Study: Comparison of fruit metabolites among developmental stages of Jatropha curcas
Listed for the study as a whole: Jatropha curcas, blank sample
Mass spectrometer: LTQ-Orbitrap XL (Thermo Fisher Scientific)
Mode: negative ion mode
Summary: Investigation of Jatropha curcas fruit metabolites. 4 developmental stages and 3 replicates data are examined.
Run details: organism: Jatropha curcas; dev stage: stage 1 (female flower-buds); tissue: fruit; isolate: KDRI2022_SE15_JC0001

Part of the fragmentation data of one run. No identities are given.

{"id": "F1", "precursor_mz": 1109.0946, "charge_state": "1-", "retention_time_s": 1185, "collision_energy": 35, "peakList": [[463.0353, 2.17], [612.9926, 2.27], [670.9490, 5.23], [914.7828, 2.00], [932.8566, 16.37], [934.3927, 3.85], [935.0129, 31.93], [944.8838, 4.87], [946.9500, 3.52], [972.7587, 80.71], [990.7463, 13.45], [1048.7574, 100.00]]}

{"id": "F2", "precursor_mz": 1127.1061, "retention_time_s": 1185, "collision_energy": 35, "peakList": [[776.9954, 33.47], [814.8525, 32.74], [824.5237, 22.68], [898.9445, 48.05], [934.8751, 44.78], [951.0499, 56.64], [972.9373, 100.00], [982.8801, 23.27], [990.9377, 78.32], [1008.8867, 44.46], [1066.6870, 35.74], [1083.0034, 47.34], [1084.3689, 24.88], [1108.0754, 20.03]]}

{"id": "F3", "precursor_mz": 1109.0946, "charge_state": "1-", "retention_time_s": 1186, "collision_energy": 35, "peakList": [[672.0613, 2.41], [933.0734, 4.05], [933.9424, 11.68], [935.1479, 7.34], [935.9092, 26.17], [945.9984, 2.78], [948.0251, 3.05], [973.0345, 11.01], [973.8469, 51.56], [991.8597, 9.35], [1049.6677, 100.00]]}

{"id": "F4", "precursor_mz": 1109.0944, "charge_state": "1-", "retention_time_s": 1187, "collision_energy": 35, "peakList": [[463.1565, 2.09], [633.0077, 2.15], [670.9933, 4.95], [932.8088, 18.59], [934.9904, 40.28], [944.8845, 4.64], [947.0089, 3.77], [972.8044, 91.41], [990.8282, 15.65], [1048.1951, 12.24], [1048.8765, 100.00], [1080.7092, 2.33]]}

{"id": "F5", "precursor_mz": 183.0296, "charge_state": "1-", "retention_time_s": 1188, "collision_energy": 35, "peakList": [[123.9901, 89.84], [167.9453, 100.00]]}

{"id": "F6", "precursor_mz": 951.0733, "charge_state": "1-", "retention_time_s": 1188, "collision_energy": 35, "peakList": [[301.1217, 3.28], [932.7986, 100.00]]}

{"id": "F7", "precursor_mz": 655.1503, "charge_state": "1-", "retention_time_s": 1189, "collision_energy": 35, "peakList": [[331.1550, 8.25], [493.0215, 100.00]]}

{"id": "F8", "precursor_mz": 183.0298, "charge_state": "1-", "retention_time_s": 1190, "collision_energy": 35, "peakList": [[123.9883, 83.59], [168.0214, 100.00]]}

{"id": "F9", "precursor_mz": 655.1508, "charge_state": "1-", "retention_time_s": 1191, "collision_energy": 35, "peakList": [[331.0074, 7.97], [492.9724, 100.00]]}

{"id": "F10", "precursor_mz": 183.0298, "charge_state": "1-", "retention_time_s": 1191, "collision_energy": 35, "peakList": [[123.9950, 86.13], [167.9739, 100.00]]}

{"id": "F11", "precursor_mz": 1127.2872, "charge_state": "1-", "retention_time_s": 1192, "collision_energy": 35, "peakList": [[507.0839, 47.75], [563.3234, 78.42], [730.8816, 20.28], [794.9008, 28.32], [843.3700, 84.96], [867.3944, 47.34], [868.9470, 39.43], [932.8129, 31.35], [942.9058, 36.65], [990.8551, 82.32], [1054.5717, 49.58], [1066.6855, 70.26], [1108.4336, 100.00]]}

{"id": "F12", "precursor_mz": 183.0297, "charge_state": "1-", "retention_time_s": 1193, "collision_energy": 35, "peakList": [[124.0002, 89.55], [167.9387, 100.00]]}

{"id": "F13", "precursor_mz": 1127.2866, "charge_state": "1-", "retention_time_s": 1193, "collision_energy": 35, "peakList": [[750.9198, 23.67], [906.8873, 18.92], [933.1377, 25.49], [934.8470, 21.68], [953.0728, 15.87], [1048.9377, 45.75], [1082.6952, 100.00], [1108.2058, 66.02], [1109.0646, 85.16]]}

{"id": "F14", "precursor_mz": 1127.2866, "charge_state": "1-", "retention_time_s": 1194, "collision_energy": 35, "peakList": [[473.8226, 10.74], [543.3790, 10.71], [564.0182, 26.81], [906.7590, 28.71], [982.2815, 12.50], [1083.9375, 49.44], [1092.4453, 13.73], [1109.4836, 100.00], [1110.9464, 10.75]]}

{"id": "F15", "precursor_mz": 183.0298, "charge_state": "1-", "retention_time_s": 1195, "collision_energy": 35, "peakList": [[123.9546, 86.28], [168.0351, 100.00]]}

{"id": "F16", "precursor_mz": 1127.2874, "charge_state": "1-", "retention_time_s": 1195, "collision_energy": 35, "peakList": [[563.2661, 6.32], [778.9487, 6.75], [905.0027, 8.03], [906.7313, 11.60], [932.9130, 5.62], [950.9154, 14.49], [952.9048, 8.53], [972.7301, 8.52], [990.2776, 7.11], [991.1602, 6.46], [1047.1089, 6.02], [1082.9417, 21.94], [1108.6580, 100.00], [1109.2709, 7.01]]}

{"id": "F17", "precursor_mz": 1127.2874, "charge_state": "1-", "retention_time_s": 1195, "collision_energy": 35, "peakList": [[716.5024, 7.64], [907.6852, 5.65], [909.7876, 7.10], [935.7992, 5.12], [947.9271, 9.92], [953.2258, 5.61], [957.2692, 18.96], [981.8346, 7.11], [1039.8303, 22.62], [1066.0858, 4.61], [1109.8304, 100.00]]}

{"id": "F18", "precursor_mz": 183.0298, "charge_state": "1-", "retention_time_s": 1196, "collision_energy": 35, "peakList": [[123.9862, 86.62], [168.0248, 100.00]]}

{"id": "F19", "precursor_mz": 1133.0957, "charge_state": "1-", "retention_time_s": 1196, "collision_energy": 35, "peakList": [[762.9011, 2.22], [912.7898, 15.27], [930.8226, 39.65], [932.7700, 52.05], [944.8392, 4.98], [948.7850, 29.47], [950.3102, 11.35], [950.9880, 34.81], [962.7950, 4.72], [1114.7048, 100.00]]}

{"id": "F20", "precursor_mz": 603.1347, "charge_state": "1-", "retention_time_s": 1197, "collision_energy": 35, "peakList": [[219.0668, 2.62], [269.1448, 12.95], [297.0693, 3.93], [305.0887, 100.00], [315.1698, 64.65], [451.0262, 64.84], [465.0455, 32.32], [477.0341, 5.98]]}

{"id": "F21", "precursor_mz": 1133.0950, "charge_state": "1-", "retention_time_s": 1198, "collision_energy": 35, "peakList": [[763.0369, 2.78], [902.9108, 2.20], [912.9039, 13.70], [930.7917, 38.87], [932.8320, 55.47], [944.8964, 5.65], [948.7666, 28.30], [950.2129, 8.42], [950.9604, 39.36], [962.8499, 4.36], [1114.6946, 100.00]]}

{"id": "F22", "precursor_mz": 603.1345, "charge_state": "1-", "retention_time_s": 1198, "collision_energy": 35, "peakList": [[219.1642, 3.20], [269.0867, 12.77], [287.1099, 3.20], [297.0222, 3.15], [305.1001, 100.00], [315.0328, 67.09], [451.0724, 64.94], [465.1622, 32.89], [477.0498, 6.16]]}

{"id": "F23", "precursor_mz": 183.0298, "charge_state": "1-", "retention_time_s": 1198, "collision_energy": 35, "peakList": [[123.9953, 82.03], [167.9729, 100.00]]}

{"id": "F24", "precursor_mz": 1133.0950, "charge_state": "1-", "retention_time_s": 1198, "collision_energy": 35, "peakList": [[912.9817, 3.05], [913.8646, 10.78], [930.9100, 9.80], [931.8016, 29.35], [932.9147, 13.28], [933.9093, 44.56], [945.8967, 4.38], [948.9347, 7.52], [949.7853, 26.20], [950.9912, 13.02], [951.9142, 32.79], [963.8578, 4.07], [1115.6721, 100.00]]}

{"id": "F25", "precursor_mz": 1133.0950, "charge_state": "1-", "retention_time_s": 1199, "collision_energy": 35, "peakList": [[912.8278, 16.09], [930.7791, 39.28], [932.2496, 8.39], [932.9741, 51.46], [944.9948, 4.62], [948.7394, 29.05], [950.7611, 46.04], [962.7507, 5.17], [1114.6460, 100.00]]}

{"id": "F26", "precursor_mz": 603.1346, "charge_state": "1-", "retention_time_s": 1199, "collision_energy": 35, "peakList": [[179.1311, 2.33], [219.0662, 2.90], [269.0830, 13.18], [287.1052, 2.22], [297.0991, 3.71], [305.1203, 100.00], [315.1554, 68.31], [451.0330, 69.48], [465.1507, 34.77], [477.0476, 6.99]]}

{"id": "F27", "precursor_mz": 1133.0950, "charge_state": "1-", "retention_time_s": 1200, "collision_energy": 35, "peakList": [[764.0062, 2.08], [913.0234, 4.26], [913.8468, 11.95], [930.9525, 7.87], [931.8585, 30.44], [933.0946, 14.92], [933.8993, 39.82], [945.8156, 4.86], [948.7441, 5.43], [949.8262, 27.00], [950.9780, 11.76], [951.9691, 34.25], [963.8821, 4.71], [1115.6671, 100.00]]}

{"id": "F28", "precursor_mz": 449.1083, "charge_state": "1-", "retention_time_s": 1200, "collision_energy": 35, "peakList": [[167.0709, 7.34], [287.1257, 3.80], [329.1017, 100.00], [359.0225, 15.49], [431.0087, 6.23]]}

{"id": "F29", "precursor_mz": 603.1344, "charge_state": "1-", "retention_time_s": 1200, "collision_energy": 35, "peakList": [[219.0619, 3.06], [269.2026, 13.49], [287.1085, 2.46], [297.1720, 4.03], [305.0754, 100.00], [315.0746, 68.26], [451.0228, 64.36], [465.0602, 33.25], [477.1062, 6.76], [559.1158, 2.43]]}

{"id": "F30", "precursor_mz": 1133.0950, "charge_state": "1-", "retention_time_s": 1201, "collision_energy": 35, "peakList": [[762.9730, 2.51], [902.9537, 2.23], [912.8247, 14.99], [930.7550, 45.07], [932.8239, 63.53], [944.8773, 5.79], [948.7539, 34.89], [950.2505, 10.08], [950.8829, 44.26], [962.8676, 6.46], [1114.1235, 8.15], [1114.7374, 100.00]]}

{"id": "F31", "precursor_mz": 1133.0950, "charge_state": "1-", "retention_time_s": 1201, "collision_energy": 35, "peakList": [[913.0500, 5.72], [913.8910, 11.60], [930.9189, 11.69], [931.8877, 33.84], [933.0739, 20.68], [933.8821, 46.00], [945.9458, 4.67], [948.9253, 9.82], [949.8307, 26.83], [951.0427, 16.88], [951.9679, 36.52], [963.7573, 5.58], [1115.0935, 21.40], [1115.8174, 100.00]]}

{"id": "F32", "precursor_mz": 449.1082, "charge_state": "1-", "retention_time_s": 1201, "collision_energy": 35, "peakList": [[167.0481, 7.51], [235.0877, 2.04], [287.1516, 4.43], [329.0142, 100.00], [359.0803, 14.58], [431.0180, 6.51]]}

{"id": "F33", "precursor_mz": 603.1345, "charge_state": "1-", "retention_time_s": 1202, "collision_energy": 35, "peakList": [[219.0552, 3.17], [269.1196, 12.34], [287.0526, 3.30], [297.2247, 3.32], [305.0451, 100.00], [315.0273, 71.24], [451.0654, 68.85], [465.1215, 29.81], [477.0527, 5.51]]}

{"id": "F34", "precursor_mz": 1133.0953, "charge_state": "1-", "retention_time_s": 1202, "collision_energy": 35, "peakList": [[763.0148, 2.25], [912.8551, 15.47], [930.7562, 38.53], [932.2351, 8.67], [933.0065, 48.36], [944.8763, 5.22], [948.7399, 30.76], [950.1794, 6.91], [950.9254, 41.21], [962.7555, 4.63], [1114.7039, 100.00]]}

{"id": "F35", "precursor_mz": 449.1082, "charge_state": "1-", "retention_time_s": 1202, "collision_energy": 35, "peakList": [[167.0968, 8.35], [235.0583, 2.21], [287.1621, 4.50], [328.9633, 100.00], [359.0060, 14.77], [431.0616, 7.20]]}

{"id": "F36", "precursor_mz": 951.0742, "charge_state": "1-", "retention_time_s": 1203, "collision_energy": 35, "peakList": [[300.9744, 3.71], [613.0019, 2.98], [932.7956, 100.00]]}

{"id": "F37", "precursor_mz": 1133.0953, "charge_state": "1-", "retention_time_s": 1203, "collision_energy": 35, "peakList": [[912.7820, 3.25], [913.8367, 11.22], [930.9181, 7.38], [931.8423, 31.15], [933.0353, 14.95], [933.8773, 37.62], [945.8604, 4.07], [949.0680, 11.41], [949.8846, 24.57], [950.8469, 11.60], [951.8760, 35.30], [963.7290, 4.19], [1115.7061, 100.00]]}

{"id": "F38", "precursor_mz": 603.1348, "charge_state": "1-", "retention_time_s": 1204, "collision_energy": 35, "peakList": [[219.0967, 2.85], [269.1548, 12.39], [287.0603, 2.84], [297.2081, 3.82], [305.0733, 100.00], [315.1033, 70.17], [450.9924, 65.04], [465.0658, 32.69], [477.0941, 6.67]]}

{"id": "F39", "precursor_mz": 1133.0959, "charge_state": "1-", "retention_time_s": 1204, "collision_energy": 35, "peakList": [[762.9807, 2.83], [912.8171, 14.76], [930.8053, 38.11], [932.2443, 9.88], [932.8942, 48.66], [944.9529, 6.03], [948.7994, 32.59], [950.2115, 10.03], [950.8767, 42.53], [962.8458, 5.59], [1114.6548, 100.00]]}

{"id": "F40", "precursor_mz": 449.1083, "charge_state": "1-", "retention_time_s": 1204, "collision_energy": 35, "peakList": [[167.0673, 7.15], [287.0934, 4.67], [329.0397, 100.00], [358.9867, 13.26], [431.0575, 6.80]]}

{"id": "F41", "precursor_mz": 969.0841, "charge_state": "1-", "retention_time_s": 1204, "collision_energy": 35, "peakList": [[300.9675, 13.22], [409.1017, 6.28], [633.0389, 11.04], [634.9951, 4.33], [754.8243, 4.46], [817.1650, 4.20], [862.9990, 3.81], [894.5055, 11.11], [906.9035, 36.33], [914.9756, 6.39], [924.5601, 26.83], [933.0499, 11.24], [950.8130, 100.00], [954.3105, 4.83]]}

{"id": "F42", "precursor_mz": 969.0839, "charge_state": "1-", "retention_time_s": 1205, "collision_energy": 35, "peakList": [[301.0614, 12.34], [409.0514, 3.52], [632.8921, 4.77], [711.1433, 4.93], [755.2110, 5.60], [817.0624, 6.68], [876.8398, 7.45], [888.9224, 3.75], [894.8801, 14.26], [906.9280, 18.57], [924.8766, 11.41], [932.9259, 6.95], [933.6147, 3.38], [950.8350, 100.00]]}

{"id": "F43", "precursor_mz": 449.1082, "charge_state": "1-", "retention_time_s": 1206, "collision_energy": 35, "peakList": [[167.1687, 8.63], [287.2197, 4.28], [329.0371, 100.00], [359.0206, 14.92], [431.0270, 7.11]]}

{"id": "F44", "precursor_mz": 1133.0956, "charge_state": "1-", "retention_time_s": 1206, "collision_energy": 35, "peakList": [[762.9745, 2.10], [902.9531, 2.20], [912.7559, 16.37], [930.8073, 39.48], [932.2681, 8.29], [932.8746, 46.36], [945.0432, 4.54], [948.7285, 32.64], [950.8258, 48.10], [962.7561, 4.86], [1114.7102, 100.00]]}

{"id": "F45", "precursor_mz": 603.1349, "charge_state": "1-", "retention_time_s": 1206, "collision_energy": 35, "peakList": [[219.1231, 2.62], [269.1305, 13.50], [287.0912, 2.44], [297.1513, 3.68], [305.0837, 100.00], [315.0685, 64.89], [451.0571, 64.84], [465.0966, 31.05], [477.0996, 6.38]]}

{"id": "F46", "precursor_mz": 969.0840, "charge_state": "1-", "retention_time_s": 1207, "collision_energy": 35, "peakList": [[301.0278, 9.26], [597.0432, 4.38], [633.0412, 5.70], [755.2819, 4.58], [772.4846, 5.00], [798.6706, 4.99], [816.7872, 16.59], [876.7953, 13.70], [880.7410, 6.75], [894.9800, 12.73], [906.8850, 26.05], [924.6110, 29.37], [925.2306, 8.19], [950.8189, 100.00]]}

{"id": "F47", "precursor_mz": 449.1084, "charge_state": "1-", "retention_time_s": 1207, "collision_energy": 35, "peakList": [[167.0308, 7.01], [287.1736, 4.07], [329.0175, 100.00], [359.0872, 13.12], [431.0273, 5.68]]}

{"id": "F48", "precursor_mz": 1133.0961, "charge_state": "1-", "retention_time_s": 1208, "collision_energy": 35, "peakList": [[762.9965, 2.55], [912.7750, 13.95], [930.7715, 38.57], [932.1342, 5.54], [932.8926, 50.10], [944.8271, 6.24], [948.7723, 31.76], [950.1394, 6.55], [950.9412, 39.26], [962.7358, 4.94], [1114.6963, 100.00]]}

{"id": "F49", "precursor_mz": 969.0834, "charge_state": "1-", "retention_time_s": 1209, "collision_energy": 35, "peakList": [[300.9210, 12.76], [404.8755, 4.70], [633.2366, 5.13], [687.4160, 3.69], [816.5644, 5.99], [817.2421, 4.32], [851.0735, 4.72], [880.9454, 5.24], [907.0400, 19.47], [915.1221, 3.86], [924.8724, 53.32], [932.9935, 7.51], [950.1048, 9.53], [950.8142, 100.00]]}

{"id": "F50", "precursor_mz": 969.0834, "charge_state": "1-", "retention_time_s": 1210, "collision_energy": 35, "peakList": [[483.9192, 7.50], [633.0021, 8.54], [635.3500, 14.16], [641.7187, 9.16], [773.0140, 13.95], [799.9126, 8.54], [804.7458, 8.54], [871.9038, 7.96], [877.6776, 7.71], [895.5444, 18.02], [907.9793, 18.60], [925.7570, 37.87], [933.9340, 14.59], [951.8183, 100.00]]}

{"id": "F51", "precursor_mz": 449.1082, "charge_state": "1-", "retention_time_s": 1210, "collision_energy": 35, "peakList": [[167.1071, 8.37], [287.1475, 3.69], [329.0165, 100.00], [359.0109, 14.04], [431.0770, 6.30]]}

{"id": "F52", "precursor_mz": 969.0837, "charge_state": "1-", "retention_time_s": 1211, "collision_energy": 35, "peakList": [[409.0588, 5.34], [547.2123, 4.73], [755.0502, 15.45], [772.6821, 5.03], [816.8652, 13.94], [874.8347, 4.21], [880.8780, 14.04], [906.7986, 20.34], [909.7119, 9.22], [924.9445, 37.65], [932.9455, 12.34], [938.2388, 5.59], [950.0439, 15.45], [950.7471, 100.00]]}

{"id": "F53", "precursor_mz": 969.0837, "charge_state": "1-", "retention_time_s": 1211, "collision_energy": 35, "peakList": [[301.9946, 17.66], [636.4826, 18.27], [746.7062, 18.75], [816.3124, 29.57], [857.7838, 15.84], [889.9544, 20.40], [894.5889, 20.54], [896.0682, 22.29], [907.6831, 12.66], [922.6469, 25.34], [924.8400, 24.62], [925.8157, 100.00], [951.2680, 61.08], [952.0016, 69.92]]}

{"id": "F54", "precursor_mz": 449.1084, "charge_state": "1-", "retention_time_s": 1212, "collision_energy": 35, "peakList": [[167.1193, 6.60], [287.1764, 3.70], [329.0036, 100.00], [359.0917, 14.60], [431.0047, 7.06]]}

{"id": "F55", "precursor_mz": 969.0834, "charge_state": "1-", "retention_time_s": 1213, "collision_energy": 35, "peakList": [[633.0490, 5.27], [635.1712, 4.50], [637.9258, 3.41], [649.1723, 4.19], [816.9615, 7.37], [881.0566, 4.94], [894.8642, 4.22], [904.7798, 7.49], [906.9002, 37.01], [909.1746, 3.21], [924.9643, 37.77], [931.5057, 4.93], [932.8528, 20.04], [950.8531, 100.00]]}

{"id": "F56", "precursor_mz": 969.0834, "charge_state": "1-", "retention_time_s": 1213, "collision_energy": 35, "peakList": [[385.1617, 7.72], [446.2488, 5.40], [782.2830, 6.31], [800.2964, 6.76], [853.9455, 5.85], [895.6683, 7.60], [909.6611, 9.89], [915.5850, 5.45], [925.0120, 12.60], [933.4592, 8.59], [937.0172, 9.07], [947.7200, 8.69], [951.6671, 100.00], [952.5235, 7.65]]}

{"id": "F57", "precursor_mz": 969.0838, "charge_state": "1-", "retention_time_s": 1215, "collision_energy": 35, "peakList": [[409.3806, 4.33], [559.4288, 2.72], [571.0354, 4.83], [633.0132, 4.16], [710.7339, 5.40], [807.1414, 2.81], [816.8801, 7.18], [874.9665, 3.28], [880.4878, 4.42], [905.9919, 3.57], [906.8648, 22.79], [924.5967, 9.39], [932.6788, 6.83], [950.7681, 100.00]]}

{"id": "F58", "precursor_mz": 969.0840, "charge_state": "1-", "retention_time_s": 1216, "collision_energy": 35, "peakList": [[714.7388, 7.46], [767.1829, 12.15], [816.5187, 7.89], [817.5524, 10.58], [846.4318, 5.00], [876.1087, 14.01], [881.0767, 8.82], [888.6445, 5.17], [906.2065, 7.38], [906.9261, 10.91], [924.9025, 32.35], [932.8239, 8.29], [950.2148, 11.79], [950.8680, 100.00]]}

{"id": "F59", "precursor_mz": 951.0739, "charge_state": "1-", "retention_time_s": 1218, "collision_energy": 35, "peakList": [[301.0077, 4.32], [612.9044, 2.97], [932.8268, 100.00]]}

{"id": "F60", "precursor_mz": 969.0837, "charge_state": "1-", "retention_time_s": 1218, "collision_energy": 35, "peakList": [[300.9657, 7.75], [478.8628, 13.94], [669.0026, 14.87], [710.2386, 6.96], [875.1577, 4.54], [901.2193, 4.88], [906.1588, 29.66], [907.0422, 25.15], [914.9083, 6.46], [924.8252, 9.04], [932.8764, 17.37], [936.6262, 4.86], [950.6856, 100.00], [954.2874, 10.63]]}

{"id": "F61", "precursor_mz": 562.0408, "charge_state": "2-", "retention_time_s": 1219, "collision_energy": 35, "peakList": [[353.3077, 15.71], [383.1892, 43.58], [443.1575, 100.00], [455.1419, 10.94], [459.1678, 83.45], [473.2241, 91.31], [480.9252, 84.57], [481.5311, 9.41], [493.7000, 11.87], [503.0336, 48.00], [539.7944, 9.69], [543.7109, 25.27], [545.1729, 21.50], [553.1666, 11.74]]}

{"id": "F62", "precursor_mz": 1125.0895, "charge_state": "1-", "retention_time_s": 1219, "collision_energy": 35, "peakList": [[891.0958, 17.48], [904.7766, 39.14], [906.9156, 28.64], [918.6135, 31.59], [921.2518, 14.15], [932.8756, 21.83], [944.8374, 23.47], [963.0055, 19.09], [972.7981, 10.92], [988.8335, 18.80], [1006.9548, 11.51], [1080.9138, 83.45], [1102.4020, 14.55], [1106.7134, 100.00]]}

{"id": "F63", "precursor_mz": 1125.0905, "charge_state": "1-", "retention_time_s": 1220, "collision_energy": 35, "peakList": [[904.7836, 19.69], [906.7583, 15.41], [932.7975, 55.47], [944.9039, 27.32], [948.4432, 16.39], [973.0125, 27.03], [980.9230, 24.26], [988.7985, 21.37], [998.0428, 13.13], [1062.9045, 12.81], [1064.7648, 29.76], [1080.8207, 100.00], [1088.8167, 25.98], [1106.5525, 81.79]]}

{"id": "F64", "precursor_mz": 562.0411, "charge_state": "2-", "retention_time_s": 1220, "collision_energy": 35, "peakList": [[353.1418, 31.01], [383.1538, 26.39], [443.1848, 100.00], [458.9625, 23.72], [459.6259, 14.09], [473.1743, 57.67], [480.9487, 72.66], [485.2254, 10.35], [489.3169, 8.87], [503.0861, 60.84], [518.1157, 10.55], [539.9927, 10.08], [545.2983, 28.74], [552.9913, 10.29]]}

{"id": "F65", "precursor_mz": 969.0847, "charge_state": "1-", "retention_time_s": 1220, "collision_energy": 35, "peakList": [[355.1039, 6.28], [635.1391, 7.84], [710.7847, 9.56], [724.7388, 5.85], [755.1517, 8.54], [764.9738, 6.88], [767.1259, 5.46], [816.9103, 13.89], [863.0992, 4.20], [907.0052, 17.14], [932.5773, 9.00], [947.1472, 5.68], [950.2131, 14.81], [950.8674, 100.00]]}

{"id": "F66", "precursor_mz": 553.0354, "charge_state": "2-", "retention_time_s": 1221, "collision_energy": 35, "peakList": [[458.0906, 18.79], [463.0410, 57.32], [465.9926, 51.90], [471.1375, 11.80], [472.0652, 52.39], [479.9503, 30.20], [484.9871, 73.24], [493.8885, 100.00], [516.0645, 28.52], [529.9371, 12.83], [534.9221, 9.91], [538.9708, 16.53], [543.9550, 58.35], [930.7128, 9.63]]}

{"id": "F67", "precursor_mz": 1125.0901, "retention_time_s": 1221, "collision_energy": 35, "peakList": [[605.0988, 6.35], [796.8388, 4.78], [904.6620, 16.04], [906.9052, 17.87], [933.1486, 9.62], [944.8896, 18.54], [962.8767, 9.11], [970.9371, 7.92], [988.8848, 5.30], [1036.9719, 5.71], [1062.9890, 10.47], [1080.6177, 100.00], [1081.2363, 18.35], [1106.8173, 34.55]]}

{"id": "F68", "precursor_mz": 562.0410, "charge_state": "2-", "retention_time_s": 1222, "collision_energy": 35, "peakList": [[353.0393, 31.45], [383.1495, 20.89], [443.0620, 71.78], [459.0864, 84.18], [467.2057, 17.37], [473.1309, 100.00], [480.9033, 44.14], [494.0944, 44.41], [503.0821, 94.58], [517.9327, 26.46], [540.1421, 34.38], [544.2258, 25.66], [545.1671, 21.01], [552.9797, 47.51]]}

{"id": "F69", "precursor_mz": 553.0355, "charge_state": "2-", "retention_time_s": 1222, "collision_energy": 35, "peakList": [[457.1853, 10.00], [458.1335, 19.79], [463.0645, 57.57], [466.0634, 36.35], [472.0952, 51.66], [480.0278, 25.05], [484.9852, 70.80], [493.9432, 100.00], [515.9837, 30.32], [522.9460, 9.83], [529.9869, 10.08], [535.0006, 12.26], [538.9377, 19.46], [543.9514, 60.50]]}

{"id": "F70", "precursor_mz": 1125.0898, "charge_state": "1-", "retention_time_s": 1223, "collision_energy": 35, "peakList": [[823.2169, 23.58], [891.0035, 27.44], [904.7466, 14.18], [906.8328, 37.35], [919.1393, 14.83], [933.0298, 36.55], [935.3600, 19.17], [944.5706, 14.22], [949.8970, 17.75], [962.9769, 24.62], [972.8198, 71.48], [988.8340, 23.24], [1080.8264, 100.00], [1106.8894, 80.96]]}

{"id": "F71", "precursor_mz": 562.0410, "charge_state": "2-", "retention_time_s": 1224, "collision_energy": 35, "peakList": [[437.2332, 20.86], [443.1866, 53.66], [459.0757, 75.63], [471.8611, 14.22], [473.1520, 35.38], [474.7835, 21.04], [481.0524, 85.50], [485.1511, 14.32], [502.9938, 51.07], [517.3442, 17.08], [540.0048, 54.25], [543.3722, 14.48], [544.0632, 35.82], [552.9556, 100.00]]}

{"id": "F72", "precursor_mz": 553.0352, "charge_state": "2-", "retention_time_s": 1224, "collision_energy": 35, "peakList": [[458.1390, 18.23], [463.0735, 59.28], [466.0166, 42.75], [471.1232, 11.40], [472.0904, 52.83], [480.0613, 29.81], [485.0259, 79.83], [493.9807, 100.00], [507.0844, 10.57], [516.0504, 33.86], [529.9571, 11.87], [534.9401, 10.95], [538.9200, 16.37], [543.9924, 52.00]]}

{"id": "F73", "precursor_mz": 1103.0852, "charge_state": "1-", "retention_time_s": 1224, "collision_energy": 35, "peakList": [[933.0161, 13.29], [950.8066, 100.00], [1084.6091, 2.40]]}

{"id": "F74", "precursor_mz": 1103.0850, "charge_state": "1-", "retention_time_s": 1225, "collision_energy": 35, "peakList": [[932.9058, 15.64], [950.7683, 100.00]]}

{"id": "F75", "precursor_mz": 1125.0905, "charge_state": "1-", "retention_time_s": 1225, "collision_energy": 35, "peakList": [[820.7141, 7.81], [834.1759, 7.53], [877.1561, 11.60], [899.8861, 11.09], [906.8940, 45.09], [932.9332, 8.33], [954.8621, 9.56], [962.7047, 10.71], [972.6152, 66.89], [1020.5669, 14.58], [1028.7710, 10.39], [1053.1044, 14.54], [1080.8564, 100.00], [1106.8414, 25.46]]}

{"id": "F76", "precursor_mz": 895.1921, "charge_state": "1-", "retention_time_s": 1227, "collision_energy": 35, "peakList": [[285.1738, 2.30], [299.2260, 2.73], [327.2122, 10.21], [356.9521, 9.83], [447.1113, 100.00], [872.5182, 2.35], [877.5208, 3.02]]}

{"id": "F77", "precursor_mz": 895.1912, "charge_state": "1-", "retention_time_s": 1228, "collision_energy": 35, "peakList": [[299.2037, 3.79], [327.2973, 3.02], [357.1144, 20.21], [447.0972, 100.00], [590.8444, 2.64], [669.6995, 4.41], [713.5375, 9.51], [804.1944, 2.83], [840.2247, 2.63], [876.8945, 8.07]]}

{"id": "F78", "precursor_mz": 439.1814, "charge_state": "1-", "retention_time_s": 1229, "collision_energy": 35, "peakList": [[148.9918, 2.11], [311.0809, 2.94], [392.9701, 100.00]]}

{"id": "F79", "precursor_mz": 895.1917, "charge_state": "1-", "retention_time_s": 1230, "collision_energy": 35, "peakList": [[285.1884, 2.47], [299.2328, 2.13], [308.7751, 2.10], [327.1206, 11.72], [357.0699, 17.05], [429.0980, 2.78], [447.1668, 100.00]]}

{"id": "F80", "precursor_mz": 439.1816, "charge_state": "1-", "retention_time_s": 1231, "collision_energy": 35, "peakList": [[149.0556, 2.29], [310.9941, 2.58], [392.9538, 100.00]]}

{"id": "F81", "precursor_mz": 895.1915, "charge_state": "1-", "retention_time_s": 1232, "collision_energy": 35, "peakList": [[326.9958, 13.54], [357.1388, 13.27], [429.1249, 2.28], [447.0731, 100.00], [448.1157, 3.51]]}

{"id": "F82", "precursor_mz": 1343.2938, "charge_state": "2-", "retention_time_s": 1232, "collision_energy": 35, "peakList": [[1342.8662, 100.00]]}

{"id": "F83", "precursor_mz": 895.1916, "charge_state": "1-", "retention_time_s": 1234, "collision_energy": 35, "peakList": [[327.0406, 13.37], [357.0897, 12.88], [429.2143, 3.37], [447.0033, 100.00], [448.1675, 4.89]]}

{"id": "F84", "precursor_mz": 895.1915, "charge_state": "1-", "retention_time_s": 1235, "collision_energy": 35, "peakList": [[299.1823, 2.66], [327.1570, 15.12], [357.1459, 26.93], [369.0380, 2.49], [381.1515, 3.11], [387.1100, 3.66], [408.2072, 2.65], [447.1520, 100.00], [725.9188, 3.11], [774.9339, 2.51], [778.6810, 3.12], [831.0147, 2.68], [863.2947, 7.16], [886.5479, 3.64]]}

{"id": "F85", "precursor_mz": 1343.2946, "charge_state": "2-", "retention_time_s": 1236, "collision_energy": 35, "peakList": [[1181.0831, 100.00], [1324.0519, 83.33]]}

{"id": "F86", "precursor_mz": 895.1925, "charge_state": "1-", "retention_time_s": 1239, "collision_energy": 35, "peakList": [[327.0665, 14.77], [357.1239, 15.56], [387.2128, 2.35], [429.2045, 2.46], [447.0354, 100.00], [805.1546, 2.43], [877.0551, 4.35]]}

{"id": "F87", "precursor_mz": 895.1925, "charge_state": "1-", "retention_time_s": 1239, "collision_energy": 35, "peakList": [[297.8026, 7.15], [328.1467, 5.99], [383.1042, 13.24], [447.0063, 94.63], [448.1613, 100.00], [560.4193, 5.64], [703.7835, 7.15], [717.1500, 15.16], [723.0001, 5.31], [776.0426, 26.10], [806.0910, 10.50], [831.1044, 7.16], [859.4713, 6.01], [877.9908, 10.52]]}

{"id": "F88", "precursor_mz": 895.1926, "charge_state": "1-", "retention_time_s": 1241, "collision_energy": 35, "peakList": [[297.0687, 4.16], [327.1062, 14.62], [357.0096, 8.18], [447.0246, 100.00], [643.0428, 2.42], [733.2015, 3.16], [772.9742, 2.42], [774.9569, 2.74], [804.9401, 2.37], [867.1363, 5.02], [876.9457, 7.36]]}

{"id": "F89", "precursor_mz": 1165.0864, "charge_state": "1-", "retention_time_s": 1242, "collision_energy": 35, "peakList": [[890.9680, 54.79], [930.9169, 73.39], [972.4091, 67.72], [1003.2620, 100.00], [1012.7698, 58.74], [1030.8604, 45.65], [1070.8766, 45.53], [1075.0442, 58.06], [1080.0631, 34.62], [1102.7590, 81.25], [1112.0475, 42.02], [1120.4612, 34.59], [1128.9448, 64.01], [1136.5017, 38.50]]}

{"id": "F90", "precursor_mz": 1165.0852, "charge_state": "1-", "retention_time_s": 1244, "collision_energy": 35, "peakList": [[449.3004, 20.10], [539.2021, 18.37], [588.4467, 20.15], [931.3636, 67.04], [932.9139, 18.41], [949.0016, 32.59], [995.1335, 44.75], [1076.1008, 14.90], [1076.8788, 20.13], [1102.6443, 82.86], [1120.5764, 55.52], [1134.0652, 23.49], [1142.7352, 36.67], [1146.8351, 100.00]]}

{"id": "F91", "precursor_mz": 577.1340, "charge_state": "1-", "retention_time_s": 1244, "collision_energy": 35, "peakList": [[245.1698, 2.29], [273.1328, 2.12], [287.1381, 13.68], [289.1813, 17.46], [299.1719, 4.85], [407.1372, 49.12], [425.0490, 100.00], [451.0601, 25.85], [559.0444, 9.16]]}
